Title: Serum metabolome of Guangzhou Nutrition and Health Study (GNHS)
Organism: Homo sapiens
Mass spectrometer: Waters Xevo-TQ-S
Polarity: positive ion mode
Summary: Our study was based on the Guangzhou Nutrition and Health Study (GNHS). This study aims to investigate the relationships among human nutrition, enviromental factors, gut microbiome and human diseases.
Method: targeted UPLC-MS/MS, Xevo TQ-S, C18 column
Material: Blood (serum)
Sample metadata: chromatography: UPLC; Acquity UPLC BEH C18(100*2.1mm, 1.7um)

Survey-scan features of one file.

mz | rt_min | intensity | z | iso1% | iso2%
451.300 | 9.11 | 4.6e4 | - | - | -
538.080 | 9.12 | 1.5e4 | - | - | -
401.100 | 9.14 | 1.1e4 | - | - | -
538.200 | 9.16 | 6.9e3 | - | - | -
583.200 | 9.21 | 4.9e3 | - | - | -
451.300 | 9.24 | 3.0e4 | - | - | -
538.080 | 9.29 | 8.8e3 | - | - | -
401.100 | 9.35 | 6.2e5 | - | - | -
387.100 | 9.36 | 2.2e5 | - | - | -
451.300 | 9.37 | 5.4e6 | - | - | -
538.080 | 9.44 | 9.7e3 | - | - | -
401.100 | 9.48 | 1.4e4 | - | - | -
387.100 | 9.52 | 1.7e4 | - | - | -
538.080 | 9.56 | 1.1e4 | - | - | -
401.100 | 9.62 | 1.6e4 | - | - | -
451.300 | 9.63 | 1.5e4 | - | - | -
538.080 | 9.65 | 4.0e3 | - | - | -
401.100 | 9.70 | 1.2e4 | - | - | -
507.200 | 9.73 | 2.1e4 | - | - | -
451.300 | 9.85 | 5.6e3 | - | - | -
401.100 | 9.92 | 4.8e6 | - | - | -
479.300 | 9.98 | 2.7e4 | - | - | -
387.100 | 10.01 | 1.3e4 | - | - | -
413.100 | 10.01 | 2.5e3 | - | - | -
561.200 | 10.01 | 2.3e3 | - | - | -
401.100 | 10.02 | 5.1e7 | - | - | -
435.100 | 10.04 | 1.9e5 | - | - | -
538.080 | 10.10 | 8.7e3 | - | - | -
479.300 | 10.11 | 1.7e4 | - | - | -
387.100 | 10.19 | 1.3e4 | - | - | -
479.300 | 10.26 | 6.8e4 | - | - | -
263.100 | 10.35 | 1.7e4 | - | - | -
451.300 | 10.35 | 8.9e3 | - | - | -
538.080 | 10.35 | 2.4e4 | - | - | -
401.100 | 10.39 | 4.5e4 | - | - | -
538.080 | 10.42 | 2.7e4 | - | - | -
479.300 | 10.45 | 3.5e6 | - | - | -
401.100 | 10.50 | 3.3e5 | - | - | -
538.080 | 10.51 | 2.5e4 | - | - | -
535.200 | 10.53 | 7.2e3 | - | - | -
387.100 | 10.55 | 1.1e6 | - | - | -
563.200 | 10.55 | 6.8e3 | - | - | -
538.080 | 10.61 | 1.2e4 | - | - | -
257.100 | 10.64 | 6.0e4 | - | - | -
401.100 | 10.65 | 2.2e4 | - | - | -
451.300 | 10.68 | 3.8e3 | - | - | -
479.300 | 10.69 | 3.2e3 | - | - | -
507.200 | 10.71 | 8.8e4 | - | - | -
538.080 | 10.72 | 3.8e3 | - | - | -
435.100 | 10.75 | 3.3e3 | - | - | -
387.100 | 10.79 | 6.8e3 | - | - | -
538.080 | 10.81 | 8.6e3 | - | - | -
435.100 | 10.85 | 4.6e3 | - | - | -
401.100 | 10.85 | 8.5e6 | - | - | -
507.200 | 10.87 | 5.4e4 | - | - | -
451.300 | 10.88 | 5.8e3 | - | - | -
257.100 | 10.88 | 2.5e4 | - | - | -
387.100 | 10.88 | 6.6e3 | - | - | -
401.100 | 10.92 | 4.6e6 | - | - | -
479.300 | 11.00 | 4.1e3 | - | - | -
507.200 | 11.01 | 1.4e6 | - | - | -
559.200 | 11.02 | 1.8e4 | - | - | -
583.200 | 11.11 | 2.4e4 | - | - | -
535.200 | 11.12 | 5.5e4 | - | - | -
451.300 | 11.17 | 1.3e4 | - | - | -
583.200 | 11.18 | 3.3e5 | - | - | -
559.200 | 11.21 | 6.1e6 | - | - | -
561.200 | 11.21 | 2.2e5 | - | - | -
401.100 | 11.23 | 1.0e4 | - | - | -
435.100 | 11.24 | 6.6e3 | - | - | -
535.200 | 11.24 | 8.8e3 | - | - | -
535.200 | 11.28 | 1.8e4 | - | - | -
561.200 | 11.34 | 1.8e4 | - | - | -
479.300 | 11.34 | 7.5e3 | - | - | -
559.200 | 11.37 | 7.5e4 | - | - | -
401.100 | 11.40 | 1.2e4 | - | - | -
435.100 | 11.40 | 6.9e3 | - | - | -
538.200 | 11.41 | 2.4e7 | - | - | -
535.200 | 11.41 | 7.0e6 | - | - | -
479.300 | 11.43 | 3.6e3 | - | - | -
561.200 | 11.47 | 9.0e6 | - | - | -
563.200 | 11.47 | 2.8e5 | - | - | -
559.200 | 11.48 | 2.3e4 | - | - | -
401.100 | 11.49 | 7.8e3 | - | - | -
387.100 | 11.51 | 2.6e3 | - | - | -
479.300 | 11.52 | 5.5e3 | - | - | -
257.100 | 11.54 | 5.6e3 | - | - | -
538.080 | 11.55 | 1.0e4 | - | - | -
263.100 | 11.55 | 9.8e3 | - | - | -
559.200 | 11.57 | 9.2e3 | - | - | -
563.200 | 11.58 | 9.1e3 | - | - | -
401.100 | 11.60 | 7.9e3 | - | - | -
561.200 | 11.64 | 3.5e4 | - | - | -
538.080 | 11.65 | 9.7e3 | - | - | -
401.100 | 11.67 | 9.3e3 | - | - | -
535.200 | 11.69 | 1.2e4 | - | - | -
263.100 | 11.70 | 3.7e4 | - | - | -
563.200 | 11.73 | 1.7e6 | - | - | -
263.100 | 11.74 | 4.5e4 | - | - | -
561.200 | 11.78 | 7.9e3 | - | - | -
538.080 | 11.82 | 7.3e3 | - | - | -
535.200 | 11.82 | 3.2e3 | - | - | -
401.100 | 11.82 | 9.0e3 | - | - | -
387.100 | 11.87 | 1.9e4 | - | - | -
401.100 | 11.92 | 5.2e3 | - | - | -
538.200 | 11.97 | 3.1e3 | - | - | -
401.100 | 11.98 | 3.9e3 | - | - | -
561.200 | 11.98 | 7.1e3 | - | - | -
538.200 | 12.08 | 2.5e3 | - | - | -
435.100 | 12.17 | 2.5e4 | - | - | -
535.200 | 12.18 | 4.6e3 | - | - | -
538.200 | 12.20 | 1.1e4 | - | - | -
538.080 | 12.28 | 6.8e3 | - | - | -
401.100 | 12.29 | 1.1e4 | - | - | -
399.100 | 12.31 | 1.4e4 | - | - | -
263.100 | 12.34 | 1.4e4 | - | - | -
387.100 | 12.34 | 3.4e3 | - | - | -
399.100 | 12.42 | 1.9e4 | - | - | -
451.300 | 12.46 | 3.2e3 | - | - | -
401.100 | 12.49 | 2.1e3 | - | - | -
538.200 | 12.52 | 6.6e3 | - | - | -
399.100 | 12.53 | 2.7e4 | - | - | -
401.100 | 12.54 | 2.6e3 | - | - | -
387.100 | 12.59 | 4.2e3 | - | - | -
535.200 | 12.67 | 4.4e3 | - | - | -
538.080 | 12.71 | 3.0e3 | - | - | -
435.100 | 12.72 | 2.4e3 | - | - | -
413.100 | 12.79 | 3.0e3 | - | - | -
387.100 | 12.83 | 6.7e3 | - | - | -
583.200 | 12.84 | 5.9e3 | - | - | -
561.200 | 12.86 | 1.4e4 | - | - | -
401.100 | 12.87 | 8.7e3 | - | - | -
257.100 | 12.90 | 6.4e3 | - | - | -
538.080 | 12.92 | 5.2e3 | - | - | -
